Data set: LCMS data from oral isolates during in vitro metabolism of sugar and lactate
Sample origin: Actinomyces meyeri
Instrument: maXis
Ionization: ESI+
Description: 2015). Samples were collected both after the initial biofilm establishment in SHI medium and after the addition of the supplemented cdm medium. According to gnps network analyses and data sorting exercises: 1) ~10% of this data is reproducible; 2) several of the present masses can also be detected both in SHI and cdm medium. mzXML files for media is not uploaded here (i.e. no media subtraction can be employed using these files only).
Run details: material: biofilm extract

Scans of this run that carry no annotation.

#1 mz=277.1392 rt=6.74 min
277.140:999 219.055:230 201.987:149 139.956:142 212.942:136 213.047:132 226.047:132 204.071:130 194.935:125 219.014:125 248.995:125 216.011:121 140.920:119 211.985:119 168.995:117 219.984:115 149.965:111 234.927:111 189.030:108 201.048:108 219.135:106 188.956:104

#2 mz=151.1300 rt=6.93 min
135.104:999 134.096:481 136.105:224 151.131:181 120.079:92 138.083:33 122.056:32 101.010:30 135.137:28 117.053:28 92.053:28 105.068:27 109.086:27 134.955:27 123.009:26 94.067:26 131.925:25 118.961:25 123.097:24 128.984:24 148.111:22 106.066:21

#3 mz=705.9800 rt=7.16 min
644.017:999 705.986:229 645.003:174 108.043:158 663.038:158 622.040:149 428.963:147 443.297:147 499.964:145 532.228:142 474.101:140 567.836:138 579.189:134 495.945:129 356.400:127 467.481:125 199.149:122 366.129:122 363.913:116 612.866:116 360.950:109 482.921:109

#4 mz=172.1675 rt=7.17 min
172.168:999 132.003:147 135.970:122 136.939:118 143.996:118 144.080:105 155.020:100 112.929:89 128.059:86 102.089:84 129.978:84 150.011:84 159.098:84 121.980:81 130.967:79 156.095:76 161.090:76 133.952:71 153.959:69

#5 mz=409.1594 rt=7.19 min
409.160:999 126.956:159 258.909:141 297.161:135 325.058:132 361.229:132 377.020:132 161.138:130 370.280:130 323.130:128 333.850:128 193.079:126 391.198:126 290.903:123 361.967:123 368.937:123 406.283:121 303.026:119 381.971:119 136.919:117 167.083:117 183.058:117

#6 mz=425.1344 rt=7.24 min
425.135:999 176.951:86 269.016:83 341.938:80 394.072:80 323.152:75 347.967:72 145.973:67 146.055:66 292.984:65 170.954:64 318.923:64 267.962:61 362.274:61 378.149:61 296.188:60 91.049:59 145.102:59 331.220:59 386.856:57 406.050:57 313.207:56

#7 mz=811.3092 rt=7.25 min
425.134:999 426.140:411 427.136:153 409.160:116 751.980:76 607.424:71 754.066:67 706.767:65 779.893:65 192.071:64 588.001:64 603.413:64 468.911:63 403.012:60 469.967:60 660.815:60 425.232:59 630.076:59 184.070:57 643.227:55 730.034:55 604.969:53

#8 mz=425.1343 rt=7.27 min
425.134:999 331.206:197 336.963:186 327.401:182 379.214:167 327.221:141 379.001:116 199.118:113 264.902:113 295.191:113 381.011:113 281.907:111 292.987:107 216.904:105 286.193:105 258.189:103 357.893:101 177.023:98 223.038:96 347.262:96 206.924:92 243.921:92

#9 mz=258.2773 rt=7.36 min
258.278:999 141.034:209 256.261:141 204.043:139 255.017:137 135.113:114 237.030:112 161.955:101 216.125:101 219.041:99 107.966:95 118.968:95 99.982:93 196.141:93 121.096:91 98.071:84 170.998:84 237.143:82 239.158:82 214.254:78 163.087:76 209.005:70

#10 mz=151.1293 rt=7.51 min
135.104:999 134.096:364 151.129:249 136.107:157 120.080:86 132.002:26 149.065:23 135.178:21 121.088:21 93.072:20 126.971:19 112.005:19 106.062:18 107.067:18 105.070:17 123.095:17 124.020:17 118.064:15 115.048:13 122.095:13 131.077:13 149.038:11

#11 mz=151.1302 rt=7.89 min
135.104:999 134.096:478 136.106:264 151.131:263 120.080:135 132.006:64 149.082:43 121.084:40 107.079:38 106.062:35 135.078:35 108.082:34 111.007:33 133.000:32 148.111:32 91.053:32 110.008:29 149.116:28 118.064:25 94.063:24 122.095:24 149.060:23

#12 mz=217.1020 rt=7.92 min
217.102:999 166.110:182 201.165:170 149.092:167 148.092:165 205.787:163 192.992:158 140.965:151 100.990:146 128.982:141 174.993:136 201.942:136 116.992:131 192.088:120 178.887:117 197.096:117 113.962:100 187.119:100 147.004:84
